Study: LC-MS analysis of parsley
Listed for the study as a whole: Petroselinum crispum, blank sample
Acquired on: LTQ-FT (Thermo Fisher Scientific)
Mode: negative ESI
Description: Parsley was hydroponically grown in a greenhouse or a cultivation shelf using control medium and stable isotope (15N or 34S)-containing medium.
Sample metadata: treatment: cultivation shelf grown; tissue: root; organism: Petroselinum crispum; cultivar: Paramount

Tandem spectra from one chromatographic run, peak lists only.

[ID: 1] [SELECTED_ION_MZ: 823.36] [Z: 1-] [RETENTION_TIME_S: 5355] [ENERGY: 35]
   Ion m/z         RA
    269.10        100
    311.02          6
    397.24         11
    443.33          3
    456.71          3
    545.34          8
    563.24         38
    567.33         17
    585.36         25
    643.62          6
    691.51         42
    761.66          4
    786.31          6
    805.15          7
    805.77          7

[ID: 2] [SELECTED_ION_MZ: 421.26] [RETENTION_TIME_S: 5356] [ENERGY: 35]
   Ion m/z         RA
    169.08          7
    170.93         14
    187.25          6
    197.04         11
    199.18          6
    207.02          5
    209.24          6
    211.11         24
    213.13         14
    241.23         11
    255.22          5
    263.32         11
    278.30         11
    279.36         11
    290.93         22
    307.26         10
    321.40         39
    325.37         29
    337.14         16
    339.38         76
    341.28          8
    343.36          6
    353.33         23
    357.36         60
    359.32          6
    363.39          9
    367.52          8
    374.45         14
    375.20         73
    377.40        100
    378.94         25
    384.79         10
    389.41         12
    403.30         96
    406.26         17
    415.28          5

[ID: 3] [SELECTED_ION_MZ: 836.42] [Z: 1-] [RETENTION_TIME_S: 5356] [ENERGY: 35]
   Ion m/z         RA
    257.42          8
    307.24          4
    309.99          5
    407.11         11
    494.31          3
    505.51          5
    572.08          6
    592.11         16
    630.99          6
    640.51         11
    650.17          5
    659.23          6
    680.52         12
    691.23         22
    698.06          7
    706.38          3
    720.36          4
    732.21          9
    750.09         12
    752.67         14
    789.53         17
    790.64        100
    792.30         22
    803.41          6
    807.30          9
    809.22         13
    817.79         20
    818.47         29
    826.81         12

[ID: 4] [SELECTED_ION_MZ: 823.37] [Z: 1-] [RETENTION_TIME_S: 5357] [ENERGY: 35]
   Ion m/z         RA
    255.20          5
    267.99          4
    269.09        100
    311.09          7
    397.12          7
    415.18          5
    487.23          6
    545.31         12
    563.23         58
    567.44         24
    585.38         35
    635.23          8
    691.34         61
    743.80          3
    761.89          5
    762.54          4
    776.83          3
    805.70         12

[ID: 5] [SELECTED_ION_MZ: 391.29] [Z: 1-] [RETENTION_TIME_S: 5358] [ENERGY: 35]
   Ion m/z         RA
    280.96          4
    299.37          6
    327.40         17
    337.35          3
    345.24        100
    347.30          7
    364.38          4
    373.42         38
    374.43          5

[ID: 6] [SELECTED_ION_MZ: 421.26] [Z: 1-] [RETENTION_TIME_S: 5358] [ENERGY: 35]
   Ion m/z         RA
    128.27          5
    173.12         18
    185.00          4
    209.06         24
    211.13         22
    223.32          9
    276.20         18
    281.46          4
    287.14          7
    293.31         13
    295.20          4
    318.42          6
    321.48          5
    324.42          8
    325.36         77
    326.22          5
    333.31          8
    337.01         22
    339.25        100
    341.23         40
    351.34         19
    352.84          8
    353.46          4
    357.23         43
    358.45          7
    375.07         91
    375.74         17
    377.18         52
    377.95         25
    390.36          6
    393.13          9
    403.27         79
    404.25          4
    406.32         21
    407.17          9
    416.16         11

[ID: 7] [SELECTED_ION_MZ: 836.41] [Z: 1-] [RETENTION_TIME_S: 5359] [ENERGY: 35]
   Ion m/z         RA
    339.30         18
    358.25         15
    383.35         20
    492.02          8
    550.84         17
    569.61         29
    574.24         15
    585.23         12
    606.20         12
    625.03         16
    659.73         21
    679.48         32
    689.42         24
    694.26          7
    722.60          6
    737.73         25
    750.15         20
    751.29         35
    752.18         45
    758.72         10
    761.71          5
    763.95         42
    764.58         14
    766.39         15
    775.70          7
    776.78         11
    782.41         14
    784.39         85
    790.38        100
    792.50         51
    800.61         49
    803.49         16
    806.36         19
    808.43         22
    818.09         65
    836.72          6

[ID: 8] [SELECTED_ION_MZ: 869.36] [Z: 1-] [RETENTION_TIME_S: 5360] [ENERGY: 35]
   Ion m/z         RA
    258.36         16
    316.09         11
    337.13         10
    439.32          6
    466.33          5
    492.21         45
    505.04         25
    537.23          5
    538.25         26
    554.06         29
    562.19          8
    571.13         43
    575.49         27
    583.57          6
    596.41         20
    597.41         17
    611.47          8
    684.43         21
    685.56          5
    719.23          9
    780.78          5
    804.75          6
    809.61         12
    818.56         27
    821.76         29
    822.67         73
    823.51         23
    827.49          7
    828.62         16
    833.64         11
    836.37         23
    838.39         14
    849.74         13
    850.41        100
    851.26         34
    853.04         24

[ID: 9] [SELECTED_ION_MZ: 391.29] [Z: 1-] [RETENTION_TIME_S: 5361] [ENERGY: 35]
   Ion m/z         RA
    299.46          9
    319.34          9
    327.42         16
    329.54          5
    337.30          3
    345.30        100
    347.17          8
    355.37          5
    371.39          3
    373.37         50
    374.19          3
    375.35          4

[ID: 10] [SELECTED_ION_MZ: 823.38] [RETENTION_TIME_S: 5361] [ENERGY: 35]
   Ion m/z         RA
    269.10        100
    282.86          4
    331.23          6
    344.15          4
    415.26         14
    443.13          6
    534.59          4
    545.41         11
    563.27         27
    567.45         30
    585.40         31
    612.59          5
    643.34          4
    673.57          7
    691.45         44
    745.43          3
    761.28          3
    776.81          6
    778.94         10
    779.70          4
    786.82          3
    804.60          9
    805.72         20
    808.42          5

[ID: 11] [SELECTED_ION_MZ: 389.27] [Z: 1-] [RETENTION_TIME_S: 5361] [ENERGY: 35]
   Ion m/z         RA
    343.29          6
    371.33        100
    372.36         15
    373.32         13

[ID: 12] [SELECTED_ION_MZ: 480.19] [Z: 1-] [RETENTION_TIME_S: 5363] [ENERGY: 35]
   Ion m/z         RA
    177.07         10
    209.23         10
    212.06          5
    255.27        100
    265.33         10
    268.92         14
    279.06         20
    281.04         16
    293.10          5
    298.02          6
    299.16         25
    337.16          8
    362.34          7
    373.35          5
    376.09          6
    386.44          6
    394.02          7
    397.33         17
    399.30         29
    408.39          7
    415.22         14
    417.29         47
    418.11         11
    425.85          8
    433.23         39
    434.58         12
    435.32         45
    436.09         33
    437.61         13
    444.22          6
    447.65         12
    449.28         10
    461.74         81
    462.82         21
    463.61         18
    464.63         15

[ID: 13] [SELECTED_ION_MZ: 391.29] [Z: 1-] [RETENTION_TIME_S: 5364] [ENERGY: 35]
   Ion m/z         RA
    171.15          4
    299.17          6
    317.07          4
    319.31          9
    327.34         22
    329.33          5
    337.15          5
    345.23        100
    373.34         57
    375.29          7

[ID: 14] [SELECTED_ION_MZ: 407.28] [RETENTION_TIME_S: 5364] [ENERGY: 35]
   Ion m/z         RA
    343.42          7
    389.38        100

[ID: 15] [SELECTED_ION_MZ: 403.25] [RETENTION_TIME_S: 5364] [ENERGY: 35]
   Ion m/z         RA
    246.83          3
    249.23          9
    275.23          5
    285.38          3
    289.65          4
    306.86          4
    323.27         17
    328.10          4
    335.19          8
    339.32         73
    357.41         78
    359.34         20
    367.21         14
    385.35        100
    387.43         39
    397.33          8

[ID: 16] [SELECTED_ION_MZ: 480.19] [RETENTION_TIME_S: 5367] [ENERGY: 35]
   Ion m/z         RA
    175.14         18
    185.30          7
    191.27          7
    218.17          5
    219.31          6
    223.04          8
    231.12         16
    254.16          5
    255.32        100
    279.44          8
    281.36         28
    289.32          7
    299.15         12
    313.29         13
    319.35          8
    339.22          6
    350.34         17
    352.30         11
    356.77         14
    373.24         15
    396.83         14
    399.28         13
    412.35         10
    415.25          9
    416.99         51
    420.92          9
    433.35         27
    434.59         41
    435.33         10
    441.39         21
    443.31         12
    449.28         10
    461.18         51
    462.22         36
    463.55         15
    470.57          5

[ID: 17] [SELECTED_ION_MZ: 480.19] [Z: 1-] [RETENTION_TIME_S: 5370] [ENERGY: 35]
   Ion m/z         RA
    163.03          5
    175.02         22
    195.92          9
    237.11          7
    242.27          6
    255.25         82
    269.44         13
    272.20          6
    278.98          6
    281.58          6
    299.50         14
    301.24          4
    311.56          4
    313.38          5
    321.47          7
    325.16         10
    337.37          7
    355.32         32
    364.15          4
    367.42          5
    369.24          5
    372.51          5
    381.11          8
    389.95          8
    391.74          4
    399.14         24
    410.53          9
    417.28        100
    432.04          7
    433.52         35
    435.37         36
    436.33         21
    461.43         57
    462.21         38
    463.29         27
    465.36          9

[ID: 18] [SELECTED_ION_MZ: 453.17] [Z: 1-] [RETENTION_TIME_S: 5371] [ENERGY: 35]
   Ion m/z         RA
    163.10          3
    175.07        100
    176.00          4
    177.12          5
    209.04          4
    269.39          6
    299.23         19
    313.27         10
    314.23          4
    325.35          9
    339.21         15
    343.27          4
    355.33         18
    357.38          8
    373.34          5
    398.68          6
    399.28         32
    400.31          6
    401.38          4
    407.50         13
    408.36         75
    409.41         49
    417.21         36
    418.34         14
    419.20          5
    435.73          5
    436.83          7

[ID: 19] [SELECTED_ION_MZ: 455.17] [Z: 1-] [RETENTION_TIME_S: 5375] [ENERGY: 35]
   Ion m/z         RA
    167.06          5
    174.96        100
    176.17          6
    207.25          3
    208.87          4
    271.25          4
    298.72          4
    299.33         22
    301.23          3
    313.28          9
    325.23          9
    329.19          3
    339.09         15
    355.31         24
    356.78          4
    357.55         14
    373.42          6
    393.34          3
    398.61          9
    399.22         38
    400.17         12
    407.44          4
    408.39         62
    409.38         49
    417.20         58
    418.20         10
    419.17         12
    436.20          6
    437.08          5

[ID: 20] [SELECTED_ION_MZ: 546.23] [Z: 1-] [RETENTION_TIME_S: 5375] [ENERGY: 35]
   Ion m/z         RA
    175.04         84
    205.26          4
    227.22          5
    295.40         16
    297.55         11
    299.25         21
    301.55          8
    313.12          7
    325.03         30
    339.12         54
    355.33         28
    357.08         11
    363.17         10
    369.16         16
    371.55         11
    373.61          8
    390.51          7
    394.23          9
    399.24         82
    417.03        100
    417.68         20
    453.55          8
    458.31         12
    466.29          5
    477.37          8
    478.62          6
    482.05          8
    487.60         12
    500.13         12
    500.78          5
    502.84          7
    508.47          4
    509.45          4
    511.25         22
    517.78          9
    528.34         20

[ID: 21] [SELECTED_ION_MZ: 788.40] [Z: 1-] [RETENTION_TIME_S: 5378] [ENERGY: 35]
   Ion m/z         RA
    269.48         13
    271.03         22
    295.47         14
    297.13         11
    299.44        100
    325.10         17
    339.02         57
    355.34         41
    357.50         14
    369.03         16
    370.31         79
    399.33         79
    405.81         15
    417.16         53
    428.05         35
    443.54         19
    455.11         17
    456.22         37
    457.14         45
    458.22         93
    459.01         48
    465.54         23
    482.00         16
    534.88         17
    701.08         21
    702.32         11
    725.91         23
    742.59         26
    744.21         35
    749.35         14
    750.59         13
    751.77         29
    752.83         11
    769.51         20
    770.17         36
    771.01         15

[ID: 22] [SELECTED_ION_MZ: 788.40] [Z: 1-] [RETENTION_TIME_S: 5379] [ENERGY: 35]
   Ion m/z         RA
    243.41          8
    270.17         14
    299.04         11
    339.36         26
    355.27         13
    370.16         35
    371.35          7
    378.49          7
    399.36         23
    400.51          6
    417.46         30
    418.33         23
    439.35          7
    442.26          5
    458.19        100
    513.37          7
    545.41          5
    550.14         14
    553.27          7
    561.10         20
    613.85         10
    616.30          7
    623.50          7
    625.60          7
    663.71          5
    674.46         20
    675.59         16
    681.26         11
    729.77         10
    743.13          7
    744.47         12
    752.75          9
    770.57         11
    771.35          7
    773.63         23
    774.25          7

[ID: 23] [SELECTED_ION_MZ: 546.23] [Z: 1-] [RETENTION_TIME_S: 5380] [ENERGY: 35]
   Ion m/z         RA
    174.96         15
    185.16          6
    225.97          8
    245.02          5
    251.25          9
    269.02         10
    293.38         10
    299.21         24
    309.45          5
    313.30         17
    325.28         14
    341.02          8
    346.25          4
    351.98          4
    355.25         12
    357.40         17
    360.15          6
    366.15         15
    369.17          7
    371.52          8
    372.92         12
    379.36          6
    394.33          4
    399.16         96
    417.14        100
    424.50         14
    445.24          5
    466.38          7
    483.69         15
    499.99         12
    500.78         10
    502.18         11
    508.33         10
    519.25          4
    521.31          8
    527.86         23

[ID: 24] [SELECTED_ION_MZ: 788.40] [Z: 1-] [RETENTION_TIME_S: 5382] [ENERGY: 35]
   Ion m/z         RA
    279.47          7
    284.20          7
    299.29         42
    313.50         33
    325.10         13
    326.10          6
    339.24         38
    340.41          5
    355.37         34
    357.34          8
    370.35         97
    371.20          9
    387.25          8
    399.34         23
    416.92         50
    417.63          7
    443.20          8
    456.29        100
    457.57         21
    458.30         12
    469.30          9
    520.18         17
    659.49          7
    667.91          8
    696.62          7
    703.09          6
    720.20         11
    724.90          9
    741.49         16
    742.45         48
    743.10          8
    744.30          8
    746.61         14
    752.32         37
    769.44         24
    770.07         33

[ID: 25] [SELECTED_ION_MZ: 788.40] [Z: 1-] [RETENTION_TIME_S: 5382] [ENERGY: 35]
   Ion m/z         RA
    299.41         20
    301.32         22
    325.22         35
    326.18         14
    339.85         42
    356.29         25
    370.17         71
    371.20         53
    387.91         15
    399.27         21
    400.72         26
    402.16         23
    417.33         86
    446.34         23
    457.31         83
    458.38        100
    459.16         60
    531.68         40
    541.72         17
    614.65         24
    617.64         18
    651.47         59
    674.38         14
    701.69         23
    706.15         79
    710.26         18
    727.89         16
    729.60         15
    741.28         29
    742.74         33
    743.90         32
    744.77         73
    745.57         67
    760.18         27
    771.27         96
    772.67         33

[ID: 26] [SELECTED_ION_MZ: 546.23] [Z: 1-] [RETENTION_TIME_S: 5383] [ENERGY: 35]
   Ion m/z         RA
    165.15         14
    175.02         89
    207.28          5
    224.03          7
    289.15         10
    296.80         10
    299.10         20
    310.89         12
    313.33         13
    319.16         14
    325.21         14
    337.24         20
    338.84         15
    346.61          9
    355.19         29
    387.52          9
    398.36          4
    399.16         25
    401.55          5
    417.21        100
    445.11          5
    453.24          7
    455.85          8
    466.27         48
    467.76          6
    478.02          6
    485.81          8
    499.36         10
    502.25         16
    503.08          9
    504.70          6
    509.38         20
    510.49         35
    518.52         25
    527.38          8
    528.65         44

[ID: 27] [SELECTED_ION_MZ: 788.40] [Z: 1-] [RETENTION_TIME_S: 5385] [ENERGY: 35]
   Ion m/z         RA
    269.12          8
    297.13         50
    299.41         44
    308.24         18
    311.35         11
    325.28         27
    339.15         88
    355.35         30
    357.17         12
    370.36         30
    381.32         19
    399.28         72
    416.60         24
    417.31         26
    441.04         16
    442.45         13
    456.35        100
    457.33         84
    458.37         33
    459.56         10
    473.36         15
    480.38         12
    489.70          8
    609.30          9
    700.68         20
    708.60         17
    731.15          8
    741.64         10
    742.53         43
    743.50         12
    749.13          8
    749.78         11
    751.65         20
    761.67          9
    770.31         45
    788.32          8

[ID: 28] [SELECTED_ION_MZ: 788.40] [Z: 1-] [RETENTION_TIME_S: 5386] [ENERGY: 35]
   Ion m/z         RA
    284.10         25
    291.07         20
    299.30         50
    301.11         27
    302.32         46
    311.23         21
    312.20         35
    313.41         33
    325.22         28
    339.08         39
    344.49         47
    367.29         90
    370.23         21
    371.47         38
    399.21        100
    400.22         92
    407.22         32
    417.31         97
    418.05         22
    457.67         76
    458.52         25
    553.62         47
    641.43         34
    699.28         24
    715.53         22
    721.75         38
    726.07         31
    742.61         37
    743.68         34
    745.88         32
    755.83         18
    759.74         20
    761.42         30
    772.76         42
    775.37         19
    788.75         44

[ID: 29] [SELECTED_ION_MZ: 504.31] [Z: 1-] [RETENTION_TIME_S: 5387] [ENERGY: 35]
   Ion m/z         RA
    307.30        100

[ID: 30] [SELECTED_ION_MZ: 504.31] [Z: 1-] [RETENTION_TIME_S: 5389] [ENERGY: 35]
   Ion m/z         RA
    307.32        100

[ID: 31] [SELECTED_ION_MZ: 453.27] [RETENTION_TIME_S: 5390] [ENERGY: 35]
   Ion m/z         RA
    174.97         38
    299.21          8
    313.32          4
    339.06          5
    355.29          8
    357.09          3
    398.68          4
    399.28         15
    407.42        100
    417.14         17
    435.32          6

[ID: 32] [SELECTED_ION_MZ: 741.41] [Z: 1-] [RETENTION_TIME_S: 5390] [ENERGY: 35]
   Ion m/z         RA
    279.50         49
    280.40         62
    309.30         43
    311.32         89
    315.06         44
    335.51         16
    370.53         48
    406.11         14
    408.46         49
    409.32         12
    429.01         36
    460.02         85
    479.43         40
    485.38         16
    488.67         42
    505.00         18
    541.42         17
    571.77         18
    595.78         50
    628.46         16
    631.41         52
    649.63         24
    667.31         98
    668.20         38
    673.85         16
    679.65         19
    695.16         94
    696.15         19
    697.54        100
    698.17         46
    703.19         25
    718.24         40
    723.21         34
    726.53         30
    727.69         21
    730.83         40

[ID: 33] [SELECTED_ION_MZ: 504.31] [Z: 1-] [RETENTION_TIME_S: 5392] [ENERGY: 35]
   Ion m/z         RA
    307.30        100

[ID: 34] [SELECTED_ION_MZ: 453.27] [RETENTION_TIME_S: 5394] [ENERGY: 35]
   Ion m/z         RA
    175.01         17
    299.25          3
    339.06          3
    399.18          9
    407.38        100
    417.32          9
    435.06          6

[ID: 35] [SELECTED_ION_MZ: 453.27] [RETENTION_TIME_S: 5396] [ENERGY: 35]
   Ion m/z         RA
    175.05          9
    399.23          5
    407.35        100
    417.24          7

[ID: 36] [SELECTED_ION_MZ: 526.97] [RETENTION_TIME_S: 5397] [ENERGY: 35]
   Ion m/z         RA
    237.31          5
    348.02          3
    440.17          9
    442.52         11
    443.18        100
    447.98          5
    463.08         85
    478.64          5
    480.38         10
    482.75         14
    487.95          5
    495.78          8
    498.96          7
    505.35          8
    508.65         11
    509.44         47
    510.45          3
    512.38          4

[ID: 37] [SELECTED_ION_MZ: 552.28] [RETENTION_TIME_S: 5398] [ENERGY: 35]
   Ion m/z         RA
    180.10          7
    212.06          6
    213.26         15
    221.84         15
    225.18         22
    231.25         13
    339.39         21
    342.62         20
    350.89          6
    378.40          8
    380.51         14
    382.87          5
    385.71         12
    402.46         17
    405.49          6
    444.29          7
    454.53          5
    456.08         95
    464.38         15
    479.00         13
    489.39         20
    490.27         12
    492.70          5
    498.85         11
    506.28         34
    507.20        100
    508.35         17
    509.00         18
    516.14         15
    519.04         10
    520.79          7
    524.14         19
    532.26         31
    533.54          6
    534.43         54
    535.33         42

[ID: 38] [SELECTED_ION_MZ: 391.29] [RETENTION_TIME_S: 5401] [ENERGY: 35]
   Ion m/z         RA
    299.38          4
    327.35         14
    337.35         13
    345.25        100
    347.08          8
    372.67          3
    373.34         52
    374.57          5
    376.46          3

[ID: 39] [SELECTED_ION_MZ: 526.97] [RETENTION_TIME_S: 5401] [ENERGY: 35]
   Ion m/z         RA
    259.21          3
    268.15          4
    291.26          4
    293.13         10
    299.35          7
    333.16          4
    339.19          4
    405.14          5
    422.26          3
    426.52          3
    437.38          5
    441.15          5
    443.05         94
    456.84          6
    463.15        100
    465.59          4
    480.16         16
    481.47          5
    482.42         11
    483.17          5
    483.99          8
    495.88          5
    505.15         10
    507.02          5
    508.78         40
    509.51         59
    510.38          4

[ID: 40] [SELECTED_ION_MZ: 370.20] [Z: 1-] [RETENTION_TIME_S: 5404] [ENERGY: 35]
   Ion m/z         RA
    180.02        100
    189.04          5
    204.01          4
    206.22          3
    207.12          7
    217.02          4
    231.29         11
    270.99          4
    285.15          4
    299.13          4
    324.15         18
    326.25         31
    327.94          6
    351.31          4
    352.23         35
    353.15          6
    355.31          8
